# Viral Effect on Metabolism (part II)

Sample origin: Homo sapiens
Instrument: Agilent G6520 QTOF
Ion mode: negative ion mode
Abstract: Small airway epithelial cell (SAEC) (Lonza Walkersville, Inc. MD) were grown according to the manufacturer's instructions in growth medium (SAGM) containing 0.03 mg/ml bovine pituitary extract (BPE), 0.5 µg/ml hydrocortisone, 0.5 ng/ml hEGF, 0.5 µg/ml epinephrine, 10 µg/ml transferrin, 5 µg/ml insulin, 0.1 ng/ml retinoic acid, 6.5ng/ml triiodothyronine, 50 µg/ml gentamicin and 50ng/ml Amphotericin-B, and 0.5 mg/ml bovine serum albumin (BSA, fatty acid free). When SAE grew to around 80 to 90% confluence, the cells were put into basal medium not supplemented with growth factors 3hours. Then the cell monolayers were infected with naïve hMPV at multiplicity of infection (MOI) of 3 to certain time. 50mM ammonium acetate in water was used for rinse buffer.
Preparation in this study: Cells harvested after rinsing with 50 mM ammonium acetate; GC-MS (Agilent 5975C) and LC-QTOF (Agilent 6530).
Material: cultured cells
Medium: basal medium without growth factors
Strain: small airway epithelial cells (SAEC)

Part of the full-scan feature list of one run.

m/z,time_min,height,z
433.322,23.14,9.4e3,-
275.238,23.14,7.0e3,1
174.968,23.14,5.4e3,1
154.958,23.15,3.8e4,-
407.305,23.15,7.2e3,-
122.042,23.15,4.8e3,-
77.046,23.15,4.4e3,-
166.023,23.25,6.0e3,-
121.029,23.27,5.6e4,-
306.076,23.32,4.8e3,-
165.019,23.44,5.7e4,-
122.033,23.44,4.9e3,-
210.920,23.49,4.0e3,-
1033.988,23.60,1.4e4,1
1040.037,23.60,7.1e3,1
982.994,23.62,2.4e4,1
955.970,23.62,4.8e3,-
982.995,23.74,4.8e4,1
255.233,23.74,3.5e4,1
966.999,23.74,2.5e4,1
283.264,23.74,2.4e4,-
1033.987,23.74,2.1e4,1
1176.237,23.74,1.3e4,1
955.972,23.74,9.9e3,1
996.011,23.74,6.7e3,1
77.040,23.89,4.1e3,-
116.962,24.00,4.7e3,-
141.016,24.05,7.2e3,-
337.898,24.15,4.1e3,-
194.939,24.35,5.7e3,-
258.921,24.39,8.9e3,-
208.934,24.69,3.8e3,-
336.898,24.79,1.5e4,-
474.841,24.99,4.5e3,-
396.864,25.15,7.5e3,-
335.901,25.19,4.4e3,-
310.901,25.54,4.9e3,-
292.891,26.29,9.7e3,-
286.912,26.32,4.7e3,-
232.924,26.42,2.2e4,-
233.924,26.47,4.1e3,-
136.937,26.55,1.6e4,-
174.956,26.59,7.5e3,-
172.958,26.64,8.5e4,-
173.958,26.64,9.6e3,-
155.947,26.64,6.1e3,-
154.947,26.65,5.7e4,-
156.947,26.67,4.9e3,-
275.220,26.77,1.9e4,1
315.253,26.77,4.1e3,1
476.335,26.79,4.8e3,-
433.296,26.80,3.3e4,-
407.280,26.80,2.2e4,1
390.254,26.80,7.2e3,-
416.269,26.80,5.2e3,-
607.383,26.80,4.9e3,-
609.351,26.80,4.1e3,1
280.983,26.84,7.1e3,-
449.290,26.85,5.1e3,-
581.368,26.87,9.6e3,1
434.297,26.87,9.4e3,-
330.984,26.87,7.7e3,-
235.182,26.87,6.4e3,-
394.976,26.87,4.3e3,-
591.336,26.87,4.0e3,1
1120.024,26.89,3.8e3,-
435.285,26.90,5.0e3,-
380.976,26.90,4.9e3,-
459.310,26.90,4.4e3,-
461.297,26.90,4.1e3,-
281.249,26.97,7.2e3,1
447.275,26.99,5.0e3,-
265.149,27.00,1.8e4,1
248.973,27.04,5.6e4,-
253.021,27.09,8.7e3,-
249.023,27.85,5.0e3,-
209.069,28.09,3.8e3,-
249.026,28.45,5.8e3,-
249.024,28.59,5.9e3,-
249.027,29.27,6.2e3,-
249.024,29.98,6.3e3,-
982.992,30.28,6.2e4,1
955.971,30.28,1.2e4,1
1176.234,30.28,1.1e4,1
249.025,31.52,6.6e3,-
249.029,31.88,6.7e3,-
249.026,31.98,6.9e3,1
249.023,32.17,6.2e3,-
249.026,32.87,6.7e3,-
249.026,33.42,6.9e3,-
249.028,33.62,6.7e3,-
249.029,33.83,7.2e3,1
249.025,34.18,7.3e3,-
982.993,34.43,7.6e4,1
1176.235,34.43,1.5e4,1
996.011,34.43,1.5e4,1
955.970,34.43,1.2e4,1
940.001,34.43,4.6e3,-
249.029,34.62,7.0e3,-
